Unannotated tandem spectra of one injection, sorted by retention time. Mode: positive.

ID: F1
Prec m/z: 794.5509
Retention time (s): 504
607.3928:100
551.3290:97
663.4556:84
495.2653:52
664.4578:51
132.1026:33
608.3934:32
552.3336:32
132.1387:23
496.2680:17
130.1612:11
553.3463:7
439.2050:7
86.0986:6
665.4557:5
133.1415:5
609.4070:5
132.9882:4
497.2792:4
130.1251:4
685.4274:4
107.9661:4
130.0668:3
131.1010:2

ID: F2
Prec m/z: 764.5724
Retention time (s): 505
685.4361:100
102.1279:46
686.4394:32
687.4424:4
103.1309:3
101.0720:3
102.0925:2

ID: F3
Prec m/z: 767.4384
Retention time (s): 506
685.4365:100
686.4373:42
102.1283:24
687.4443:10
104.9939:3
103.1336:2
765.4231:2

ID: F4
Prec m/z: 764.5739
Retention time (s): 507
685.4368:100
102.1281:42
686.4398:29
687.4396:6
103.1321:5
101.0725:4
100.1116:3
196.9954:3
495.2644:2

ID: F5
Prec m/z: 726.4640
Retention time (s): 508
685.4363:100
686.4401:49
687.4427:12

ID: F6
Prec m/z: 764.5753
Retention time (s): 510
685.4355:100
102.1282:42
686.4411:23
687.4476:6
100.1134:4
103.1301:3
703.4615:2

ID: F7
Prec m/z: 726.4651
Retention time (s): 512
685.4366:100
686.4401:47
687.4417:13
688.4459:2

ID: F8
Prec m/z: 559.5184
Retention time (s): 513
559.5172:100
557.4921:3
123.0412:2
237.1091:2
557.4512:2
181.0785:1
325.1612:1
309.1679:1
255.1180:1
557.3520:1
474.9897:1
176.0669:1

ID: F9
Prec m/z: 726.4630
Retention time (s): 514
685.4354:100
686.4388:48
687.4423:12

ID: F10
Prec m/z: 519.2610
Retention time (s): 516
519.2618:100
176.0668:12
123.0410:5
517.3726:5
517.2737:4
267.1206:4
461.3621:3
177.0131:3
175.0381:3
103.0131:3

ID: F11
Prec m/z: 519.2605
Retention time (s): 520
519.2620:100
176.0663:10
123.0417:7
517.3782:5
517.2909:3
367.1800:3
517.2430:3
86.0054:3

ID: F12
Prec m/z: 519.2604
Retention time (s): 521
519.2600:100
517.3705:5
162.0513:5
123.0428:4
197.0839:3
267.1271:3
517.2517:3
251.1252:3

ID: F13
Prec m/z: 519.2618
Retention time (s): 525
519.2622:100
517.3729:15
176.0684:8
517.2690:5
123.0403:5
181.0816:4
209.0815:4

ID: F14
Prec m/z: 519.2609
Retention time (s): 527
519.2614:100
517.3812:12
176.0729:4
251.0868:4
88.1127:4
123.0433:4
196.9910:4
209.0772:3
181.0833:3

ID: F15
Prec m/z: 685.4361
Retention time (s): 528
685.4363:100

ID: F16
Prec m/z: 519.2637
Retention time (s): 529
519.2629:100
517.3678:12
123.0433:8
176.0650:6
175.0353:6
195.1034:5
132.9887:5
181.0827:5
209.0769:4
517.4351:3
295.1487:3
186.9905:3

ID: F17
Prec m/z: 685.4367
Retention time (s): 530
685.4357:100

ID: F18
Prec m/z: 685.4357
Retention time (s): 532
685.4362:100

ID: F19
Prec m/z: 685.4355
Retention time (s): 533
685.4355:100

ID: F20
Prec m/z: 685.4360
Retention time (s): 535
685.4366:100

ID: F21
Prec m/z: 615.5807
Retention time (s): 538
615.5811:100
123.0418:3
196.9928:3
197.0782:2
311.1465:2
186.9973:2
211.0942:2
329.1566:2
295.1510:2
548.9056:2
131.0076:2
345.1967:2
447.0174:2

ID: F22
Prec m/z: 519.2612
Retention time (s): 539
519.2618:100
176.0656:10
517.3689:5
237.1087:3
123.0421:3
517.4624:3
181.0850:2
211.0922:2
223.0999:2
138.0653:2
517.2749:2
107.9672:2
309.1729:2

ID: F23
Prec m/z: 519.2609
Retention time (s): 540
519.2620:100
176.0644:12
181.0817:4
295.1638:3
123.0405:3
107.9641:3
517.3811:3
196.9913:3
197.0780:3
195.0617:3
151.0702:2
311.1469:2

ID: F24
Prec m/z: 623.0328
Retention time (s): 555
623.0312:100
540.0064:95
477.9849:39
558.0157:30
475.9959:26
393.9718:20
455.9897:17
541.0079:14
184.8884:12
413.9760:12
415.9698:10
351.9598:8
331.9587:6
291.9421:6
107.9662:6
311.9511:5
353.9557:5
329.9626:5

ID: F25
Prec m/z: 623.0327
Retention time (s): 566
623.0333:100
540.0057:92
558.0181:32
477.9887:32
475.9936:19
393.9691:17
455.9886:15
413.9783:13
415.9726:12
331.9542:9
541.0103:7
351.9605:6
289.9417:5
457.9880:4

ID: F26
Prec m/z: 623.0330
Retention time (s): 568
623.0320:100
540.0062:86
477.9893:35
558.0164:33
475.9925:20
393.9701:17
415.9733:15
455.9870:14
413.9779:13
331.9554:9
541.0107:9
351.9625:7
457.9835:6
289.9444:4
353.9559:4

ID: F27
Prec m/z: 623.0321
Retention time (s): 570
623.0320:100
540.0063:91
558.0152:33
477.9902:31
475.9935:18
455.9878:16
393.9715:15
415.9734:12
413.9780:9
541.0080:9
331.9534:7
351.9609:7
353.9564:5
478.9877:5
289.9427:4
457.9825:4

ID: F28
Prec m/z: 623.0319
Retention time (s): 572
623.0320:100
540.0062:92
477.9890:37
558.0163:30
475.9928:20
455.9878:15
393.9706:15
415.9727:14
413.9791:13
331.9543:10
541.0063:9
351.9612:6
289.9435:4
373.9662:4
478.9870:4

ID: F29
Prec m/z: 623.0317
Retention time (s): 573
623.0322:100
540.0068:90
558.0168:35
477.9887:34
475.9942:22
393.9725:18
455.9892:16
413.9768:13
415.9721:11
331.9522:9
351.9606:8
289.9449:7
541.0079:7
457.9843:6
559.0204:5
125.9926:4
329.9586:4
291.9388:4

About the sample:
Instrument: impact HD
Run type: blank
Study: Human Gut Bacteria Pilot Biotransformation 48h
